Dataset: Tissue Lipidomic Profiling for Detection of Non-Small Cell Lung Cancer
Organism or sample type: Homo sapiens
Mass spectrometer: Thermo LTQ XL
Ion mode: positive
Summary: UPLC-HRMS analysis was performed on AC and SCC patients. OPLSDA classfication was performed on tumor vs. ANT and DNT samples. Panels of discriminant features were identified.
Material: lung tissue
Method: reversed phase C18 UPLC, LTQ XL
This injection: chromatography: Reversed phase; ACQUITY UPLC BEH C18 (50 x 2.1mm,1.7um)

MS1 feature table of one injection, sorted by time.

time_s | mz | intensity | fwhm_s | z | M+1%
607 | 422.3061 | 2.1e3 | 13 | - | -
607 | 428.3352 | 1.9e3 | 26 | - | -
607 | 198.1312 | 1.9e3 | 22 | - | -
607 | 220.0385 | 1.7e3 | 33 | - | -
608 | 59.0597 | 8.9e4 | 3 | - | -
608 | 834.5980 | 1.1e4 | 19 | 1 | 53
608 | 392.2910 | 8.4e3 | 25 | - | -
608 | 194.1169 | 3.4e3 | 32 | - | -
608 | 176.1064 | 3.1e3 | 30 | - | -
608 | 338.3330 | 2.8e3 | 10 | - | -
608 | 774.5401 | 2.5e3 | 17 | - | -
608 | 811.6000 | 2.5e3 | 11 | - | -
608 | 213.1477 | 1.8e3 | 8 | - | -
608 | 272.1852 | 1.7e3 | 13 | - | -
609 | 199.1423 | 4.8e3 | 13 | - | -
609 | 796.5796 | 3.5e3 | 15 | - | -
609 | 228.1974 | 3.2e3 | 18 | - | -
609 | 149.0223 | 2.6e3 | 19 | - | -
609 | 176.0911 | 2.6e3 | 9 | - | -
610 | 1229.6831 | 2.4e3 | 17 | - | -
610 | 333.1516 | 2.0e3 | 70 | - | -
611 | 227.1648 | 1.7e4 | 7 | - | -
611 | 152.0705 | 6.6e3 | 15 | - | -
611 | 758.5747 | 3.9e3 | 13 | - | -
611 | 229.1792 | 1.7e3 | 19 | - | -
612 | 338.3455 | 7.7e3 | 26 | - | -
612 | 796.5920 | 4.2e3 | 9 | 1 | 48
612 | 172.1338 | 2.9e3 | 12 | - | -
612 | 261.9600 | 2.0e3 | 8 | - | -
613 | 717.5584 | 1.5e4 | 24 | - | -
613 | 429.7408 | 3.4e3 | 22 | - | -
613 | 195.1244 | 2.5e3 | 32 | - | -
613 | 153.1024 | 2.1e3 | 6 | - | -
613 | 197.2866 | 2.0e3 | 22 | - | -
613 | 132.0648 | 1.9e3 | 21 | - | -
613 | 53.7442 | 1.7e3 | 5 | - | -
614 | 197.2057 | 8.5e3 | 12 | - | -
614 | 100.1114 | 6.4e3 | 13 | - | -
614 | 242.1768 | 6.4e3 | 4 | - | -
614 | 301.1443 | 3.2e3 | 9 | - | -
614 | 759.5790 | 3.2e3 | 29 | - | -
614 | 230.1745 | 2.5e3 | 32 | - | -
614 | 315.7291 | 2.1e3 | 15 | - | -
614 | 370.2945 | 1.9e3 | 17 | - | -
616 | 610.1899 | 5.4e3 | 7 | - | -
616 | 338.3293 | 2.5e3 | 20 | - | -
616 | 429.4084 | 1.8e3 | 9 | - | -
617 | 407.3361 | 9.3e3 | 16 | - | -
617 | 785.5941 | 8.4e3 | 14 | - | -
617 | 413.2700 | 5.2e3 | 23 | - | -
617 | 90.9759 | 2.7e3 | 26 | - | -
617 | 138.0557 | 2.6e3 | 5 | - | -
617 | 618.8254 | 2.6e3 | 15 | - | -
617 | 118.0604 | 2.4e3 | 36 | - | -
618 | 59.0597 | 6.9e4 | 13 | - | -
618 | 199.9898 | 4.3e3 | 34 | - | -
618 | 386.3566 | 3.5e3 | 13 | - | -
618 | 966.9119 | 2.8e3 | 15 | - | -
618 | 260.1846 | 2.0e3 | 7 | - | -
618 | 143.1170 | 2.0e3 | 7 | - | -
618 | 241.7304 | 1.9e3 | 14 | - | -
618 | 68.7595 | 1.8e3 | 12 | - | -
618 | 384.3721 | 1.7e3 | 7 | - | -
618 | 60.4332 | 1.7e3 | 39 | - | -
619 | 350.2651 | 3.6e3 | 14 | - | -
619 | 680.4864 | 2.3e3 | 40 | - | -
619 | 113.0704 | 2.0e3 | 5 | - | -
620 | 103.1112 | 8.5e4 | 8 | - | -
620 | 338.3447 | 9.1e3 | 14 | 1 | 26
620 | 290.1990 | 7.4e3 | 7 | - | -
620 | 116.0812 | 6.5e3 | 32 | - | -
620 | 199.1409 | 6.1e3 | 24 | - | -
620 | 158.9650 | 3.6e3 | 11 | - | -
620 | 64.0171 | 2.1e3 | 8 | - | -
620 | 243.1775 | 1.9e3 | 15 | - | -
620 | 434.3274 | 1.8e3 | 14 | - | -
620 | 190.1068 | 1.8e3 | 30 | - | -
621 | 61.0642 | 5.5e4 | 8 | - | -
621 | 393.2897 | 2.1e3 | 25 | - | -
621 | 294.1537 | 1.9e3 | 7 | - | -
621 | 331.3393 | 1.7e3 | 19 | - | -
622 | 413.2638 | 8.5e3 | 28 | 1 | 27
622 | 452.3817 | 3.4e3 | 44 | - | -
622 | 792.5966 | 2.9e3 | 8 | - | -
622 | 98.0595 | 2.0e3 | 29 | - | -
622 | 296.2580 | 1.9e3 | 30 | - | -
622 | 360.3621 | 1.8e3 | 18 | - | -
623 | 79.0206 | 5.3e4 | 9 | - | -
623 | 88.0751 | 4.1e4 | 11 | - | -
623 | 301.1400 | 1.0e4 | 34 | 1 | 18
623 | 274.2767 | 7.5e3 | 16 | - | -
623 | 338.3326 | 3.8e3 | 7 | - | -
623 | 406.3370 | 3.1e3 | 17 | - | -
623 | 171.1508 | 3.1e3 | 16 | - | -
623 | 234.1329 | 2.3e3 | 7 | - | -
623 | 160.1811 | 1.8e3 | 17 | - | -
623 | 213.0045 | 1.7e3 | 20 | - | -
624 | 315.1222 | 3.5e3 | 6 | - | -
624 | 187.1276 | 2.9e3 | 42 | - | -
625 | 742.5730 | 2.2e4 | 16 | 1 | 27
625 | 103.0939 | 6.9e3 | 10 | - | -
625 | 121.1199 | 5.6e3 | 7 | - | -
625 | 126.0543 | 2.5e3 | 14 | - | -
625 | 258.1721 | 1.9e3 | 20 | - | -
625 | 61.0635 | 1.9e3 | 75 | - | -
626 | 158.9636 | 2.1e4 | 31 | - | -
626 | 743.5738 | 8.9e3 | 15 | 1 | 28
626 | 102.0543 | 2.1e3 | 44 | - | -
627 | 234.9993 | 3.4e3 | 29 | - | -
627 | 120.0437 | 2.6e3 | 28 | - | -
627 | 200.1275 | 1.7e3 | 16 | - | -
627 | 391.2772 | 1.7e3 | 7 | - | -
628 | 790.5704 | 3.1e3 | 16 | - | -
628 | 254.0303 | 2.5e3 | 29 | - | -
629 | 97.0754 | 3.1e3 | 16 | - | -
629 | 214.0911 | 2.5e3 | 9 | - | -
629 | 261.9601 | 2.3e3 | 23 | - | -
630 | 59.0598 | 6.9e4 | 11 | - | -
630 | 88.0751 | 4.1e4 | 21 | - | -
630 | 407.3304 | 1.4e4 | 65 | - | -
630 | 197.2070 | 8.2e3 | 5 | - | -
630 | 105.0416 | 6.8e3 | 40 | - | -
630 | 788.5411 | 3.9e3 | 22 | - | -
630 | 125.9856 | 3.6e3 | 8 | - | -
630 | 338.3343 | 3.0e3 | 14 | - | -
630 | 443.4000 | 2.3e3 | 36 | - | -
630 | 260.1852 | 2.2e3 | 22 | - | -
630 | 130.1219 | 2.1e3 | 7 | - | -
631 | 144.0654 | 1.8e3 | 15 | - | -
631 | 139.0858 | 1.7e3 | 7 | - | -
632 | 186.0452 | 5.7e3 | 12 | - | -
632 | 76.0386 | 5.3e3 | 9 | - | -
632 | 197.1303 | 4.1e3 | 13 | - | -
632 | 123.0893 | 3.5e3 | 20 | - | -
632 | 428.3882 | 2.4e3 | 14 | - | -
632 | 434.3277 | 2.2e3 | 6 | - | -
632 | 213.1481 | 1.8e3 | 5 | - | -
633 | 719.5848 | 6.0e3 | 14 | 1 | 33
633 | 199.1430 | 4.9e3 | 10 | - | -
633 | 810.6112 | 3.0e3 | 9 | - | -
633 | 717.5689 | 2.6e3 | 10 | - | -
633 | 122.0806 | 2.4e3 | 30 | - | -
633 | 168.1242 | 2.2e3 | 9 | - | -
633 | 170.0675 | 1.9e3 | 10 | - | -
633 | 816.5844 | 1.9e3 | 8 | - | -
634 | 794.6050 | 5.2e4 | 15 | 1 | 44
634 | 79.9891 | 8.0e3 | 34 | - | -
634 | 328.2879 | 6.6e3 | 17 | - | -
634 | 743.5837 | 4.3e3 | 7 | - | -
634 | 149.0228 | 2.3e3 | 21 | - | -
635 | 103.1112 | 8.5e4 | 12 | 1 | 3
635 | 766.5336 | 7.0e3 | 14 | - | -
635 | 218.1408 | 4.3e3 | 22 | - | -
635 | 772.5810 | 3.7e3 | 16 | - | -
635 | 239.1485 | 2.2e3 | 28 | - | -
635 | 234.1331 | 2.2e3 | 9 | - | -
635 | 414.2674 | 1.9e3 | 25 | - | -
636 | 59.0598 | 5.6e4 | 5 | - | -
636 | 146.0811 | 8.0e3 | 16 | - | -
636 | 766.5453 | 4.9e3 | 20 | 1 | 63
636 | 128.0700 | 3.4e3 | 9 | - | -
636 | 90.9760 | 2.4e3 | 26 | - | -
636 | 192.1376 | 1.9e3 | 23 | - | -
636 | 747.5791 | 1.9e3 | 12 | - | -
637 | 197.2106 | 7.8e3 | 5 | - | -
637 | 796.6202 | 3.4e3 | 18 | - | -
637 | 241.7303 | 1.9e3 | 25 | - | -
637 | 158.0808 | 1.9e3 | 11 | - | -
637 | 219.1414 | 1.7e3 | 18 | - | -
637 | 214.1432 | 1.7e3 | 46 | - | -
639 | 199.1455 | 3.6e3 | 6 | - | -
639 | 429.7348 | 3.6e3 | 8 | - | -
639 | 767.5373 | 3.3e3 | 15 | - | -
639 | 966.8978 | 2.6e3 | 8 | - | -
639 | 408.3341 | 2.5e3 | 44 | - | -
639 | 406.3195 | 1.8e3 | 22 | - | -
639 | 271.2258 | 1.8e3 | 10 | - | -
639 | 53.5324 | 1.7e3 | 35 | - | -
640 | 718.5723 | 2.4e4 | 26 | 1 | 47
640 | 385.3575 | 3.6e3 | 15 | - | -
640 | 195.1243 | 3.0e3 | 8 | - | -
640 | 199.1434 | 2.9e3 | 9 | - | -
640 | 747.5083 | 2.8e3 | 24 | - | -
640 | 618.8177 | 2.4e3 | 13 | - | -
640 | 188.1295 | 1.8e3 | 14 | - | -
641 | 726.5309 | 9.4e3 | 19 | 1 | 19
641 | 225.1507 | 5.2e3 | 9 | - | -
641 | 136.0620 | 4.0e3 | 9 | - | -
641 | 747.5179 | 2.6e3 | 12 | - | -
641 | 432.2359 | 2.5e3 | 56 | - | -
641 | 258.1725 | 1.9e3 | 7 | - | -
641 | 154.0858 | 1.7e3 | 6 | - | -
642 | 59.0597 | 7.5e4 | 6 | - | -
642 | 184.1709 | 4.1e3 | 4 | - | -
642 | 329.2869 | 3.0e3 | 15 | - | -
642 | 204.1224 | 2.7e3 | 53 | - | -
642 | 72.0550 | 2.2e3 | 50 | - | -
642 | 137.0452 | 2.0e3 | 35 | - | -
642 | 139.0860 | 1.9e3 | 5 | - | -
642 | 86.0593 | 1.8e3 | 22 | - | -
642 | 60.4323 | 1.7e3 | 14 | - | -
643 | 74.0594 | 2.8e4 | 41 | - | -
643 | 750.5492 | 5.7e3 | 5 | - | -
643 | 746.5053 | 5.6e3 | 16 | - | -
643 | 60.0801 | 5.0e3 | 16 | - | -
643 | 386.3569 | 4.5e3 | 8 | - | -
643 | 102.0922 | 4.1e3 | 15 | - | -
643 | 356.3191 | 2.0e3 | 17 | - | -
643 | 384.3743 | 1.9e3 | 10 | - | -
643 | 118.0606 | 1.8e3 | 7 | - | -
644 | 80.5043 | 1.2e4 | 9 | - | -
644 | 205.0853 | 1.0e4 | 116 | - | -
644 | 280.1651 | 4.1e3 | 19 | - | -
644 | 734.5654 | 3.7e3 | 11 | - | -
644 | 168.1244 | 2.3e3 | 12 | - | -
644 | 189.1013 | 2.1e3 | 13 | - | -
644 | 149.0226 | 2.1e3 | 6 | - | -
644 | 792.5603 | 2.1e3 | 10 | - | -
644 | 218.2111 | 2.0e3 | 34 | - | -
645 | 197.2090 | 8.6e3 | 17 | - | -
645 | 407.3359 | 7.5e3 | 19 | - | -
645 | 384.3358 | 5.0e3 | 14 | - | -
645 | 102.1293 | 4.1e3 | 12 | - | -
645 | 429.7388 | 3.2e3 | 4 | - | -
645 | 132.0649 | 2.0e3 | 32 | - | -
645 | 197.2896 | 1.7e3 | 15 | - | -
646 | 336.3253 | 2.0e3 | 13 | - | -
646 | 243.1582 | 2.0e3 | 6 | - | -
646 | 181.1330 | 1.7e3 | 7 | - | -
647 | 79.0206 | 5.0e4 | 21 | - | -
647 | 768.5953 | 7.3e3 | 6 | - | -
647 | 812.6158 | 4.9e3 | 16 | - | -
648 | 242.1770 | 6.2e3 | 11 | - | -
648 | 719.5843 | 6.1e3 | 9 | - | -
648 | 167.0138 | 4.3e3 | 9 | - | -
648 | 429.7257 | 3.4e3 | 4 | - | -
648 | 170.0674 | 3.4e3 | 16 | - | -
648 | 279.0924 | 2.6e3 | 33 | - | -
648 | 429.4081 | 2.4e3 | 9 | - | -
648 | 1229.6557 | 2.3e3 | 9 | - | -
648 | 151.0354 | 2.3e3 | 12 | - | -
648 | 832.5818 | 2.0e3 | 7 | - | -
649 | 88.0751 | 4.1e4 | 10 | - | -
649 | 686.4444 | 4.8e3 | 15 | 1 | 42
649 | 197.1166 | 4.3e3 | 6 | - | -
649 | 331.3393 | 1.7e3 | 9 | - | -
650 | 103.1112 | 9.1e4 | 7 | - | -
650 | 197.1280 | 2.4e4 | 40 | 1 | 11
650 | 664.4590 | 1.0e4 | 9 | - | -
650 | 200.1275 | 2.1e3 | 18 | - | -
650 | 752.5489 | 2.1e3 | 15 | - | -
651 | 810.5996 | 5.5e4 | 13 | 1 | 40
651 | 69.0441 | 2.8e4 | 172 | - | -
651 | 744.5868 | 1.8e4 | 18 | 1 | 45
651 | 718.5812 | 8.3e3 | 9 | - | -
651 | 158.9644 | 4.2e3 | 6 | - | -
651 | 736.5039 | 2.7e3 | 4 | - | -
651 | 792.5484 | 2.6e3 | 27 | - | -
651 | 701.4079 | 2.6e3 | 13 | - | -
651 | 255.1946 | 2.5e3 | 32 | - | -
651 | 199.1448 | 2.1e3 | 12 | - | -
651 | 732.4997 | 1.9e3 | 13 | - | -
652 | 75.7215 | 6.9e3 | 8 | - | -
652 | 101.0702 | 5.5e3 | 5 | - | -
652 | 102.1302 | 4.8e3 | 8 | - | -
652 | 784.5961 | 3.1e3 | 11 | - | -
652 | 785.5939 | 3.1e3 | 6 | - | -
652 | 90.0906 | 2.9e3 | 22 | - | -
652 | 428.3831 | 2.6e3 | 27 | - | -
652 | 74.0955 | 2.2e3 | 15 | - | -
652 | 124.0747 | 2.0e3 | 7 | - | -
652 | 350.2700 | 1.9e3 | 5 | - | -
652 | 428.3346 | 1.9e3 | 24 | - | -
653 | 663.4515 | 5.0e4 | 12 | 1 | 40
653 | 75.6101 | 3.3e4 | 13 | - | -
653 | 685.4322 | 2.2e4 | 14 | 1 | 49
653 | 835.6007 | 9.8e3 | 16 | - | -
653 | 731.4870 | 5.6e3 | 13 | 1 | 49
653 | 708.5087 | 3.6e3 | 12 | - | -
653 | 88.0498 | 3.0e3 | 21 | - | -
653 | 665.4665 | 2.9e3 | 8 | - | -
653 | 434.3212 | 2.7e3 | 40 | - | -
653 | 125.1066 | 2.6e3 | 22 | - | -
653 | 552.3069 | 2.4e3 | 14 | - | -
653 | 382.3321 | 2.3e3 | 28 | - | -
653 | 766.5348 | 2.3e3 | 7 | - | -
653 | 246.2424 | 2.2e3 | 20 | - | -
653 | 172.0961 | 2.0e3 | 36 | - | -
653 | 161.0705 | 1.8e3 | 8 | - | -
654 | 60.0438 | 4.3e4 | 54 | - | -
654 | 750.5394 | 1.7e4 | 16 | 1 | 41
654 | 197.2055 | 1.0e4 | 13 | - | -
654 | 151.0965 | 7.3e3 | 11 | - | -
654 | 607.3774 | 4.8e3 | 9 | - | -
654 | 731.4973 | 4.3e3 | 12 | - | -
654 | 338.3340 | 3.1e3 | 8 | - | -
654 | 197.2859 | 2.3e3 | 16 | - | -
654 | 258.1725 | 2.1e3 | 4 | - | -
654 | 53.5308 | 1.8e3 | 16 | - | -
655 | 745.6016 | 6.1e3 | 8 | - | -
655 | 386.3571 | 4.1e3 | 8 | - | -
655 | 231.1155 | 3.5e3 | 45 | - | -
655 | 186.0455 | 3.0e3 | 6 | - | -
655 | 551.3035 | 2.5e3 | 19 | - | -
655 | 197.1244 | 2.3e3 | 16 | - | -
655 | 764.5707 | 2.3e3 | 14 | - | -
655 | 796.5378 | 1.7e3 | 5 | - | -
656 | 172.1334 | 4.9e3 | 11 | - | -
656 | 384.3376 | 4.5e3 | 15 | - | -
657 | 834.5973 | 1.8e4 | 18 | - | -
657 | 114.0907 | 6.8e3 | 18 | - | -
657 | 100.0750 | 3.0e3 | 24 | - | -
657 | 746.5940 | 2.9e3 | 13 | - | -
657 | 120.0438 | 1.9e3 | 7 | - | -
658 | 750.5505 | 9.8e3 | 12 | - | -
658 | 665.4575 | 4.8e3 | 18 | - | -
658 | 97.0753 | 3.1e3 | 20 | - | -
658 | 315.7149 | 2.6e3 | 8 | - | -
658 | 202.1435 | 1.7e3 | 16 | - | -
659 | 539.5298 | 9.0e3 | 9 | - | -
659 | 770.6021 | 4.8e3 | 23 | 1 | 49
659 | 332.1526 | 3.7e3 | 23 | - | -
659 | 149.0226 | 2.8e3 | 32 | - | -
659 | 618.7975 | 2.7e3 | 10 | - | -
659 | 205.0741 | 2.6e3 | 16 | - | -
659 | 116.0700 | 2.6e3 | 29 | - | -
659 | 174.1288 | 2.4e3 | 12 | - | -
660 | 88.0750 | 4.4e4 | 7 | - | -
660 | 785.5835 | 3.0e3 | 14 | - | -
660 | 124.0751 | 2.6e3 | 12 | - | -
661 | 725.5373 | 5.6e3 | 9 | - | -
661 | 241.7181 | 2.4e3 | 15 | - | -
661 | 86.0591 | 2.4e3 | 11 | - | -
661 | 72.0550 | 2.3e3 | 6 | - | -
662 | 72.0801 | 3.4e3 | 34 | - | -
662 | 338.3344 | 2.8e3 | 9 | - | -
662 | 138.0907 | 2.3e3 | 17 | - | -
663 | 704.5546 | 4.2e3 | 22 | - | -
663 | 188.1294 | 2.3e3 | 11 | - | -
663 | 116.1064 | 1.7e3 | 15 | - | -
664 | 96.0437 | 9.7e3 | 6 | - | -
664 | 135.0020 | 2.2e3 | 17 | - | -
664 | 284.2942 | 2.1e3 | 9 | - | -
664 | 277.1276 | 2.0e3 | 11 | - | -
665 | 792.5885 | 5.8e4 | 15 | - | -
665 | 836.6135 | 5.6e3 | 27 | - | -
665 | 429.7156 | 4.5e3 | 15 | - | -
665 | 188.1273 | 4.3e3 | 5 | - | -
665 | 178.1582 | 4.3e3 | 15 | - | -
665 | 770.6139 | 3.8e3 | 20 | - | -
665 | 214.0914 | 3.6e3 | 7 | - | -
665 | 618.7855 | 3.5e3 | 9 | - | -
665 | 60.0550 | 3.3e3 | 5 | - | -
665 | 64.0161 | 3.1e3 | 14 | - | -
665 | 943.8391 | 2.8e3 | 18 | - | -
665 | 241.7146 | 2.4e3 | 6 | - | -
665 | 522.5120 | 2.2e3 | 13 | - | -
666 | 103.1111 | 8.7e4 | 8 | - | -
666 | 59.9477 | 1.3e4 | 5 | - | -
666 | 744.5961 | 4.7e3 | 8 | - | -
666 | 62.2786 | 4.6e3 | 10 | - | -
666 | 338.3309 | 4.6e3 | 19 | - | -
666 | 88.0497 | 2.7e3 | 11 | - | -
667 | 59.8362 | 5.4e4 | 8 | - | -
667 | 520.5061 | 3.8e4 | 17 | - | -
667 | 279.1631 | 4.3e3 | 10 | - | -
667 | 199.1315 | 4.1e3 | 10 | - | -
667 | 1099.0133 | 3.7e3 | 7 | - | -
667 | 835.6122 | 2.9e3 | 8 | - | -
667 | 53.7272 | 2.1e3 | 8 | - | -
668 | 793.5902 | 2.3e4 | 16 | 1 | 24
668 | 172.1324 | 7.1e3 | 6 | - | -
668 | 562.5043 | 5.8e3 | 20 | - | -
668 | 227.0808 | 4.6e3 | 19 | - | -
668 | 704.5647 | 4.4e3 | 10 | - | -
668 | 130.0856 | 4.2e3 | 21 | - | -
668 | 225.1506 | 4.0e3 | 12 | - | -
668 | 84.0826 | 3.8e3 | 8 | - | -
668 | 837.6180 | 3.3e3 | 19 | - | -
669 | 59.9477 | 1.4e4 | 6 | - | -
669 | 384.3580 | 6.1e3 | 45 | - | -
669 | 184.1710 | 4.4e3 | 24 | - | -
669 | 100.0750 | 3.9e3 | 7 | - | -
669 | 268.1031 | 3.7e3 | 19 | - | -
669 | 333.1518 | 2.6e3 | 11 | - | -
669 | 195.1377 | 1.8e3 | 15 | - | -
670 | 734.5233 | 6.9e3 | 13 | - | -
670 | 1098.0093 | 4.4e3 | 17 | - | -
670 | 121.1247 | 4.1e3 | 16 | - | -
670 | 576.4745 | 3.6e3 | 11 | - | -
670 | 1229.6368 | 3.2e3 | 12 | - | -
670 | 120.0436 | 2.8e3 | 11 | - | -
670 | 255.1948 | 2.7e3 | 6 | - | -
670 | 246.1694 | 2.6e3 | 40 | - | -
670 | 144.0651 | 2.3e3 | 10 | - | -
671 | 197.1279 | 2.2e4 | 11 | - | -
671 | 734.6124 | 7.4e3 | 11 | - | -
671 | 538.5415 | 6.4e3 | 14 | - | -
671 | 201.1114 | 3.9e3 | 11 | - | -
671 | 384.3599 | 3.8e3 | 13 | - | -
